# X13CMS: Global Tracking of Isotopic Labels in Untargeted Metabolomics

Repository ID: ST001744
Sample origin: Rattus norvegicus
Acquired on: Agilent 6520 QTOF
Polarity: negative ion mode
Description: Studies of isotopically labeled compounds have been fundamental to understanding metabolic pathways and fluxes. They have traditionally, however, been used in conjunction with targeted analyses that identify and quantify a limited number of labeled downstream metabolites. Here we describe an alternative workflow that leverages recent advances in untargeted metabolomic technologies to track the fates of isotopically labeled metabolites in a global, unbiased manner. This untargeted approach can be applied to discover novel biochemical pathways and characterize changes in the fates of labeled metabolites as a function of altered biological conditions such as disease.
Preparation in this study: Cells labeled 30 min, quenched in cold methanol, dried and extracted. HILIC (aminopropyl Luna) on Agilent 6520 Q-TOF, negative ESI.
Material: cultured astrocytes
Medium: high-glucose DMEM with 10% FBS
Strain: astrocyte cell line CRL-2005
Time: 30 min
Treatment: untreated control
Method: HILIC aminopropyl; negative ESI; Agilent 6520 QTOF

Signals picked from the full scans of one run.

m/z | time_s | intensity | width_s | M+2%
285.098 | 2089 | 2.5e3 | 101 | -
247.043 | 2092 | 2.5e3 | 60 | -
248.076 | 2097 | 4.7e3 | 41 | -
497.164 | 2098 | 2.3e3 | 41 | -
113.021 | 2100 | 2.6e3 | 122 | -
179.053 | 2106 | 3.4e3 | 348 | -
194.935 | 2107 | 2.3e3 | 10 | -
215.032 | 2108 | 3.8e3 | 111 | -
194.904 | 2110 | 2.4e3 | 10 | -
194.923 | 2122 | 2.3e3 | 18 | -
442.109 | 2124 | 3.3e3 | 28 | -
239.015 | 2125 | 1.1e4 | 30 | 13
122.968 | 2125 | 4.9e3 | 243 | -
281.057 | 2125 | 2.9e3 | 24 | -
188.938 | 2125 | 2.8e3 | 232 | -
261.001 | 2126 | 2.6e3 | 28 | -
120.017 | 2126 | 2.3e3 | 5 | -
166.957 | 2132 | 2.9e3 | 250 | -
274.059 | 2132 | 2.9e3 | 69 | -
116.960 | 2141 | 6.3e3 | 312 | -
247.042 | 2142 | 2.6e3 | 99 | -
100.986 | 2145 | 9.8e3 | 380 | -
194.932 | 2147 | 2.6e3 | 16 | -
194.931 | 2157 | 2.6e3 | 17 | -
261.110 | 2161 | 4.8e3 | 19 | -
328.056 | 2162 | 5.8e3 | 46 | -
154.026 | 2164 | 2.5e3 | 32 | -
143.033 | 2165 | 2.9e3 | 10 | -
244.058 | 2165 | 2.8e3 | 38 | -
308.075 | 2173 | 2.8e3 | 36 | -
274.059 | 2173 | 2.8e3 | 160 | -
294.084 | 2178 | 3.4e3 | 38 | -
194.905 | 2180 | 4.2e3 | 62 | -
391.002 | 2193 | 3.1e3 | 33 | -
376.032 | 2193 | 2.8e3 | 40 | -
375.028 | 2196 | 1.2e4 | 38 | -
356.048 | 2199 | 3.7e3 | 33 | -
199.968 | 2200 | 7.3e3 | 23 | -
330.078 | 2202 | 5.3e3 | 22 | -
662.148 | 2202 | 3.0e3 | 22 | -
240.047 | 2203 | 3.6e3 | 22 | -
194.933 | 2208 | 2.7e3 | 7 | -
113.020 | 2213 | 2.4e3 | 38 | -
194.906 | 2219 | 5.5e3 | 11 | -
667.184 | 2229 | 3.8e3 | 28 | -
247.044 | 2231 | 2.4e3 | 17 | -
317.022 | 2235 | 5.3e3 | 20 | -
176.044 | 2237 | 2.7e3 | 241 | -
151.984 | 2237 | 2.4e3 | 21 | -
154.947 | 2262 | 4.5e3 | 212 | -
232.923 | 2268 | 4.3e3 | 105 | -
113.020 | 2269 | 2.4e3 | 23 | -
174.955 | 2273 | 3.4e3 | 71 | -
334.093 | 2283 | 4.2e3 | 19 | -
289.105 | 2285 | 2.8e3 | 23 | -
173.957 | 2286 | 3.1e3 | 110 | -
245.112 | 2288 | 4.9e3 | 26 | -
259.125 | 2288 | 4.0e3 | 22 | -
365.137 | 2289 | 8.2e3 | 31 | -
174.956 | 2294 | 3.2e3 | 39 | -
548.143 | 2295 | 3.2e3 | 23 | -
272.882 | 2295 | 2.3e3 | 101 | -
215.033 | 2297 | 2.4e3 | 21 | -
133.013 | 2298 | 6.1e3 | 50 | -
247.043 | 2300 | 2.7e3 | 73 | -
194.909 | 2301 | 8.2e3 | 109 | -
231.097 | 2301 | 8.1e3 | 18 | -
285.099 | 2301 | 2.7e3 | 237 | -
174.953 | 2302 | 2.9e3 | 8 | -
116.928 | 2303 | 5.0e3 | 99 | -
340.056 | 2303 | 4.8e3 | 15 | -
203.065 | 2304 | 3.5e3 | 33 | -
189.051 | 2309 | 4.3e3 | 28 | -
193.053 | 2310 | 3.7e3 | 388 | -
480.127 | 2313 | 3.4e3 | 12 | -
267.090 | 2314 | 5.9e3 | 22 | -
174.952 | 2316 | 2.5e3 | 8 | -
353.052 | 2317 | 2.8e3 | 10 | -
233.076 | 2318 | 3.5e3 | 23 | -
230.104 | 2318 | 2.6e3 | 12 | -
78.961 | 2323 | 5.8e3 | 17 | -
379.094 | 2324 | 1.1e4 | 19 | 10
507.053 | 2324 | 7.5e3 | 22 | 23
689.167 | 2324 | 6.1e3 | 14 | 19
431.065 | 2324 | 2.7e3 | 17 | -
232.009 | 2324 | 2.5e3 | 11 | -
545.157 | 2325 | 6.3e3 | 16 | 16
371.045 | 2325 | 5.7e3 | 19 | -
32.981 | 2325 | 4.6e3 | 17 | -
83.025 | 2325 | 2.5e3 | 54 | -
395.064 | 2326 | 3.6e3 | 21 | -
159.065 | 2327 | 4.6e3 | 15 | -
544.126 | 2327 | 3.2e3 | 11 | -
188.055 | 2328 | 4.6e3 | 12 | -
685.195 | 2329 | 1.2e4 | 12 | 20
707.176 | 2330 | 2.9e3 | 14 | -
351.100 | 2330 | 1.2e4 | 24 | -
373.080 | 2330 | 8.9e3 | 19 | -
218.066 | 2330 | 3.7e3 | 13 | -
229.133 | 2331 | 1.0e4 | 15 | -
239.058 | 2331 | 9.5e3 | 13 | -
217.102 | 2331 | 2.5e3 | 16 | -
174.041 | 2333 | 7.8e3 | 15 | -
189.074 | 2337 | 3.4e3 | 11 | -
99.043 | 2339 | 5.5e3 | 15 | -
175.043 | 2341 | 1.0e4 | 58 | -
238.978 | 2341 | 4.5e3 | 22 | -
174.953 | 2341 | 2.9e3 | 27 | -
194.905 | 2343 | 5.2e3 | 19 | -
300.047 | 2344 | 3.5e3 | 16 | -
457.093 | 2344 | 3.3e3 | 17 | -
134.972 | 2345 | 6.4e3 | 323 | -
145.050 | 2345 | 4.2e3 | 15 | -
187.096 | 2345 | 2.6e3 | 15 | -
129.019 | 2345 | 2.4e3 | 14 | -
113.020 | 2348 | 2.8e3 | 25 | -
174.957 | 2349 | 2.7e3 | 10 | -
178.986 | 2356 | 2.6e3 | 12 | -
257.027 | 2357 | 2.8e3 | 11 | -
273.020 | 2360 | 2.6e3 | 9 | -
196.071 | 2361 | 3.7e3 | 15 | -
87.044 | 2367 | 2.4e3 | 15 | -
99.043 | 2368 | 5.9e3 | 13 | -
229.010 | 2370 | 3.9e3 | 15 | -
154.947 | 2370 | 2.5e3 | 21 | -
192.985 | 2372 | 2.5e3 | 13 | -
174.952 | 2373 | 2.6e3 | 26 | -
644.025 | 2374 | 4.6e3 | 16 | -
268.995 | 2374 | 3.5e3 | 16 | -
129.019 | 2376 | 3.7e3 | 15 | -
650.034 | 2376 | 3.5e3 | 16 | -
1032.155 | 2378 | 2.3e3 | 13 | -
428.078 | 2379 | 3.5e3 | 19 | -
289.031 | 2380 | 8.6e3 | 17 | -
851.162 | 2382 | 3.9e3 | 15 | -
469.041 | 2384 | 3.3e3 | 20 | -
321.088 | 2384 | 2.3e3 | 13 | -
113.023 | 2385 | 2.4e3 | 10 | -
71.014 | 2386 | 4.9e3 | 19 | -
171.066 | 2386 | 4.0e3 | 8 | -
463.032 | 2386 | 3.5e3 | 21 | -
138.971 | 2389 | 7.6e3 | 10 | -
112.040 | 2389 | 7.0e3 | 34 | -
266.939 | 2389 | 5.5e3 | 10 | -
305.045 | 2389 | 2.7e3 | 8 | -
149.008 | 2389 | 2.3e3 | 9 | -
190.018 | 2390 | 9.2e3 | 9 | -
685.103 | 2390 | 3.2e3 | 20 | -
222.978 | 2390 | 2.9e3 | 5 | -
282.018 | 2390 | 7.1e3 | 22 | -
282.943 | 2390 | 5.8e3 | 7 | -
357.097 | 2390 | 4.2e3 | 10 | -
342.909 | 2390 | 4.0e3 | 6 | -
210.911 | 2391 | 6.7e3 | 9 | -
288.887 | 2391 | 6.5e3 | 8 | -
261.010 | 2391 | 5.2e3 | 15 | -
179.049 | 2391 | 2.3e3 | 51 | -
587.025 | 2392 | 9.5e3 | 17 | 9
535.033 | 2393 | 3.5e3 | 19 | -
208.952 | 2393 | 3.3e3 | 10 | -
378.969 | 2394 | 3.0e3 | 14 | -
545.026 | 2395 | 4.2e3 | 15 | -
260.025 | 2395 | 3.5e3 | 18 | -
684.991 | 2399 | 3.4e3 | 18 | -
663.010 | 2404 | 4.7e3 | 19 | -
238.890 | 2404 | 2.6e3 | 23 | -
316.871 | 2408 | 2.6e3 | 16 | -
330.857 | 2409 | 3.3e3 | 5 | -
176.921 | 2410 | 3.4e3 | 8 | -
97.961 | 2411 | 7.3e3 | 21 | -
195.927 | 2411 | 7.1e3 | 20 | -
232.883 | 2411 | 6.2e3 | 18 | -
178.962 | 2412 | 5.4e3 | 26 | -
218.905 | 2412 | 4.8e3 | 18 | -
517.976 | 2412 | 2.8e3 | 7 | -
420.009 | 2413 | 6.8e3 | 8 | -
336.857 | 2413 | 6.4e3 | 16 | -
322.043 | 2414 | 1.2e4 | 11 | -
259.838 | 2416 | 3.6e3 | 16 | -
252.914 | 2419 | 9.2e3 | 8 | -
270.925 | 2420 | 4.7e3 | 7 | -
138.984 | 2420 | 4.4e3 | 11 | -
190.017 | 2420 | 6.4e3 | 7 | -
60.994 | 2420 | 5.7e3 | 7 | -
427.130 | 2420 | 4.6e3 | 12 | -
447.109 | 2420 | 2.7e3 | 16 | -
166.014 | 2421 | 6.9e3 | 10 | -
417.069 | 2421 | 4.4e3 | 20 | -
146.021 | 2422 | 2.7e3 | 26 | -
626.191 | 2426 | 3.9e3 | 21 | -
275.087 | 2426 | 2.6e3 | 17 | -
56.997 | 2427 | 8.3e3 | 64 | -
116.928 | 2428 | 9.1e3 | 56 | -
122.967 | 2429 | 3.0e3 | 58 | -
265.081 | 2431 | 3.1e3 | 19 | -
285.098 | 2432 | 2.9e3 | 250 | -
61.989 | 2436 | 6.7e3 | 55 | -
116.958 | 2436 | 5.3e3 | 62 | -
333.089 | 2439 | 1.2e4 | 20 | -
255.112 | 2439 | 5.5e3 | 20 | -
338.064 | 2439 | 2.5e3 | 18 | -
368.035 | 2441 | 4.8e3 | 16 | -
334.093 | 2442 | 2.6e3 | 19 | -
587.128 | 2443 | 7.5e3 | 22 | 18
444.026 | 2443 | 2.5e3 | 15 | -
272.881 | 2447 | 7.3e3 | 59 | 17
195.905 | 2449 | 4.8e3 | 61 | -
179.047 | 2467 | 2.8e3 | 15 | -
134.972 | 2468 | 6.3e3 | 64 | -
100.985 | 2469 | 6.7e3 | 64 | -
154.946 | 2470 | 5.1e3 | 60 | -
232.923 | 2472 | 6.1e3 | 56 | -
173.957 | 2473 | 3.6e3 | 63 | -
137.023 | 2476 | 2.9e3 | 22 | -
88.988 | 2478 | 4.8e3 | 7 | -
112.041 | 2478 | 3.5e3 | 8 | -
190.017 | 2478 | 3.3e3 | 8 | -
236.022 | 2478 | 3.1e3 | 7 | -
330.897 | 2479 | 4.0e3 | 8 | -
274.876 | 2481 | 4.4e3 | 6 | -
136.961 | 2481 | 3.5e3 | 55 | -
352.852 | 2481 | 2.4e3 | 8 | -
330.889 | 2486 | 3.4e3 | 4 | -
232.903 | 2488 | 3.9e3 | 16 | -
336.884 | 2488 | 3.2e3 | 28 | -
330.887 | 2489 | 3.7e3 | 12 | -
178.884 | 2489 | 2.8e3 | 36 | -
412.878 | 2491 | 1.0e4 | 15 | -
254.914 | 2492 | 6.1e3 | 32 | -
175.946 | 2492 | 3.6e3 | 46 | -
434.854 | 2492 | 2.8e3 | 21 | -
198.916 | 2493 | 5.3e3 | 27 | -
178.970 | 2495 | 7.9e3 | 41 | -
334.877 | 2496 | 2.8e3 | 16 | -
214.938 | 2499 | 4.9e3 | 51 | -
232.911 | 2505 | 2.5e3 | 5 | -
274.875 | 2508 | 5.0e3 | 11 | -
588.071 | 2508 | 3.5e3 | 18 | -
314.892 | 2509 | 5.9e3 | 8 | -
352.851 | 2509 | 2.9e3 | 16 | -
386.031 | 2510 | 3.0e3 | 21 | -
604.065 | 2511 | 3.0e3 | 18 | -
234.913 | 2512 | 7.5e3 | 32 | -
330.898 | 2512 | 6.2e3 | 21 | -
408.876 | 2513 | 2.9e3 | 18 | -
390.868 | 2514 | 3.0e3 | 21 | -
312.889 | 2515 | 7.8e3 | 20 | -
112.040 | 2515 | 5.2e3 | 39 | -
190.017 | 2515 | 5.1e3 | 39 | -
88.988 | 2515 | 4.9e3 | 22 | -
191.019 | 2515 | 2.4e3 | 29 | -
133.013 | 2522 | 1.1e4 | 51 | -
208.934 | 2523 | 3.0e3 | 54 | -
113.021 | 2526 | 2.4e3 | 50 | -
709.115 | 2539 | 7.8e3 | 25 | 23
731.096 | 2540 | 4.5e3 | 25 | -
587.128 | 2541 | 4.6e3 | 26 | -
306.070 | 2541 | 1.2e4 | 31 | -
306.566 | 2541 | 2.3e3 | 23 | -
655.102 | 2542 | 4.4e3 | 30 | -
649.095 | 2543 | 5.1e3 | 27 | -
192.910 | 2543 | 2.3e3 | 57 | -
196.910 | 2547 | 3.7e3 | 25 | -
195.905 | 2549 | 6.1e3 | 60 | -
232.974 | 2551 | 2.3e3 | 8 | -
272.881 | 2553 | 7.9e3 | 64 | -
116.928 | 2560 | 9.6e3 | 36 | -
247.041 | 2566 | 2.7e3 | 41 | -
193.053 | 2572 | 3.6e3 | 195 | -
362.048 | 2593 | 6.5e3 | 21 | -
194.905 | 2615 | 5.5e3 | 47 | -
113.021 | 2616 | 2.4e3 | 113 | -
194.936 | 2646 | 3.8e3 | 8 | -
247.049 | 2648 | 3.3e3 | 15 | -
221.057 | 2648 | 2.4e3 | 10 | -
261.070 | 2648 | 2.3e3 | 14 | -
194.925 | 2660 | 3.7e3 | 23 | -
194.928 | 2673 | 3.7e3 | 12 | -
61.019 | 2694 | 5.0e3 | 712 | -
